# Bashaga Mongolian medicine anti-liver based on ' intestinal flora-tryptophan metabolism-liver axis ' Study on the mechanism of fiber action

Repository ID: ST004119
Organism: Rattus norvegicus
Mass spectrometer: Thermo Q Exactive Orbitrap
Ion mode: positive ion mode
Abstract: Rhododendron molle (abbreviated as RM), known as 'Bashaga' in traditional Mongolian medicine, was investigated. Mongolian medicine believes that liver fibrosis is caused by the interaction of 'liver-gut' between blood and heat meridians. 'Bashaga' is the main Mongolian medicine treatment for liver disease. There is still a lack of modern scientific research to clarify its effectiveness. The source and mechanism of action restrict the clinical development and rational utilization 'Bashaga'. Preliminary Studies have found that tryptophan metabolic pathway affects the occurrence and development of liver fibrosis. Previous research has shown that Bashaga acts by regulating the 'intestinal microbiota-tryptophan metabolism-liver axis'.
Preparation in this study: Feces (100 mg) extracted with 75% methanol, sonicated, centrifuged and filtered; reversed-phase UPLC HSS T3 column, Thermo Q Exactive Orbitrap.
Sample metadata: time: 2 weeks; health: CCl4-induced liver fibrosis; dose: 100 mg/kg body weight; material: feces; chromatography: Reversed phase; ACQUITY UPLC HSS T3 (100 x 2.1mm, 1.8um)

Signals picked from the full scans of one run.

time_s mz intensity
627 130.9665 3.3e5
627 167.9862 2.2e5
629 186.9810 2.0e6
629 223.9883 1.3e6
629 397.3463 1.1e6
629 453.3341 9.2e5
629 201.9757 8.4e5
629 324.2894 5.7e5
629 365.2685 4.1e5
629 111.0165 3.2e5
629 200.2211 3.1e5
629 143.9589 3.0e5
629 113.5187 3.0e5
629 781.5272 2.6e5
629 587.3833 2.2e5
629 331.2067 2.0e5
629 728.4051 1.9e5
629 195.9937 1.9e5
629 200.1620 1.7e5
632 183.0099 2.2e6
632 411.3256 1.8e6
632 350.2898 1.6e6
632 143.9809 1.4e6
632 355.2452 1.4e6
632 342.3001 1.3e6
632 111.5193 1.2e6
632 158.9861 9.7e5
632 140.9956 9.5e5
632 132.0352 9.3e5
632 264.2402 9.2e5
632 504.3769 8.2e5
632 273.2575 7.5e5
632 333.2630 7.2e5
632 284.9106 5.8e5
632 130.5334 5.7e5
632 110.5189 5.6e5
632 340.2846 5.5e5
632 454.3371 4.9e5
632 345.2037 4.1e5
632 133.0330 3.8e5
632 199.9754 3.6e5
632 203.9711 3.4e5
632 508.3762 3.3e5
632 228.0073 3.3e5
632 100.9570 3.2e5
632 101.5092 3.2e5
632 399.3079 2.7e5
632 108.0232 2.6e5
632 286.9062 2.3e5
632 162.9069 2.2e5
632 211.0103 2.0e5
634 100.5104 1.3e6
634 109.5220 1.2e6
634 209.0129 1.2e6
634 226.0120 7.3e5
634 108.5179 5.2e5
634 185.0075 3.4e5
634 744.0027 2.5e5
636 465.3336 1.2e6
636 407.3306 1.0e6
636 329.2474 9.8e5
636 383.3671 9.2e5
636 485.3236 6.2e5
636 330.2998 4.6e5
636 188.9786 3.8e5
636 721.4896 3.3e5
636 782.5676 2.7e5
636 166.9907 2.6e5
636 134.5299 2.1e5
636 111.9687 2.0e5
638 440.2891 1.7e6
638 471.3447 1.2e6
638 165.9829 9.7e5
638 431.3525 6.1e5
638 133.5301 5.5e5
638 142.9912 4.2e5
638 702.2126 3.6e5
638 699.4746 3.5e5
638 185.9889 3.1e5
638 344.3157 2.9e5
638 243.0023 2.2e5
638 123.0919 2.0e5
638 214.2530 1.9e5
640 142.9867 5.0e5
640 180.9897 4.4e5
640 112.5167 4.1e5
640 165.9909 3.8e5
640 679.9398 2.8e5
640 165.1135 2.5e5
640 100.0140 1.9e5
642 397.3464 2.0e6
642 314.3052 1.0e6
642 372.3470 8.0e5
642 540.5351 7.5e5
642 114.0168 6.1e5
642 301.1255 2.1e5
642 200.3129 2.0e5
644 633.4360 1.8e6
644 395.3638 1.8e6
644 177.1273 1.7e6
